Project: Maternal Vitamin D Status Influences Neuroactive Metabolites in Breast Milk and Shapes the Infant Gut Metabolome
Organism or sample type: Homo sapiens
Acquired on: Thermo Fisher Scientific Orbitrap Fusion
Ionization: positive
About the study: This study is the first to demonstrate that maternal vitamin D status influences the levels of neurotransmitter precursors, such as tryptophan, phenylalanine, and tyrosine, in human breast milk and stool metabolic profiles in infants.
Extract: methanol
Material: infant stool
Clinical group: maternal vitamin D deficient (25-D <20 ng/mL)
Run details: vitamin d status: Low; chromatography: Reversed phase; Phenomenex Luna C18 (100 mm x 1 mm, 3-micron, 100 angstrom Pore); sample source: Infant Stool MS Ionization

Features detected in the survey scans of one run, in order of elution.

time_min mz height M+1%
35.01 371.2643 2.8e4 44
35.01 307.1897 2.0e4 -
35.01 361.7841 1.9e4 52
35.01 354.9319 1.7e4 -
35.01 331.9158 1.6e4 -
35.03 411.7967 4.2e4 46
35.03 175.4802 3.8e4 27
35.03 389.7848 2.1e4 -
35.03 100.0139 5.5e4 -
35.03 400.7639 3.1e4 62
35.03 412.7945 2.0e4 58
35.03 119.9571 1.9e4 -
35.03 358.1320 1.5e4 -
35.04 371.3278 5.2e4 -
35.04 184.4855 2.2e4 -
35.05 284.9107 7.9e4 -
35.05 499.9591 3.0e4 -
35.06 371.2999 4.8e4 19
35.06 101.0116 2.0e4 -
35.08 286.9061 3.1e4 19
35.08 130.5217 2.1e4 -
35.09 200.9723 1.2e5 -
35.09 124.0870 1.1e5 8
35.09 119.0137 4.5e4 -
35.09 110.0085 4.0e4 -
35.09 182.9618 3.5e4 -
35.09 224.9885 2.5e4 -
35.10 195.9935 9.6e4 8
35.10 526.0101 6.0e4 -
35.10 121.9662 4.5e4 -
35.10 176.9521 1.9e4 -
35.11 165.9829 1.2e5 -
35.11 643.5862 3.8e4 -
35.11 125.9642 3.4e4 -
35.11 154.9669 2.3e4 -
35.13 178.9907 5.3e4 -
35.13 150.9958 2.0e4 -
35.13 149.9880 1.8e4 -
35.13 167.9986 5.3e4 -
35.13 172.9907 1.6e4 -
35.14 140.9513 3.4e4 -
35.14 123.9644 2.2e4 -
35.14 142.9668 2.2e4 -
35.15 502.9562 6.8e4 14
35.15 644.5890 2.0e4 -
35.15 502.9941 1.5e4 -
35.16 371.2996 5.1e4 30
35.16 516.2983 1.9e4 33
35.17 371.3287 7.7e4 -
35.18 126.9721 6.8e4 -
35.23 150.0142 2.1e4 -
35.24 129.0547 1.3e5 -
35.24 371.3288 8.1e4 -
35.24 112.5197 2.8e4 -
35.27 129.0546 1.3e5 -
35.29 372.3038 1.8e4 -
35.29 371.3668 1.7e4 -
35.33 129.0547 1.3e5 -
35.35 390.2835 1.6e4 -
35.37 188.9576 4.4e4 -
35.37 110.5218 2.3e4 -
35.37 372.3034 1.8e4 -
35.37 541.9824 5.3e4 -
35.38 100.0139 2.1e4 -
35.40 110.5218 2.1e4 -
35.40 112.5196 1.9e4 -
35.42 371.3371 2.0e4 -
35.44 371.2934 1.8e4 -
35.45 371.3288 9.5e4 -
35.46 282.9103 3.2e4 -
35.46 100.0140 1.8e4 -
35.47 500.9559 1.1e5 14
35.47 241.8838 1.9e4 -
35.47 382.1798 1.8e4 -
35.48 545.9535 4.9e4 -
35.50 186.9510 1.6e4 -
35.51 517.9586 3.9e4 -
35.51 112.5197 1.9e4 -
35.51 425.2218 1.6e4 -
35.54 110.5218 2.4e4 -
35.55 109.0225 1.8e4 -
35.57 371.3643 1.5e4 -
35.59 112.5197 1.8e4 -
35.61 397.1906 2.8e4 -
35.61 303.0582 1.9e4 -
35.61 148.9584 1.8e4 -
35.62 149.9561 1.1e5 -
35.63 371.2936 2.5e4 -
35.64 155.9907 3.2e4 -
35.64 188.9604 2.8e4 -
35.64 186.9510 1.6e4 -
35.65 217.9566 1.7e4 -
35.65 170.4694 1.6e4 -
35.66 110.5218 2.8e4 -
35.66 371.2965 2.6e4 -
35.70 114.9715 1.2e5 -
35.70 148.0185 2.7e4 -
35.71 147.9705 4.5e4 -
35.71 186.9511 1.9e4 -
35.72 110.5218 2.9e4 -
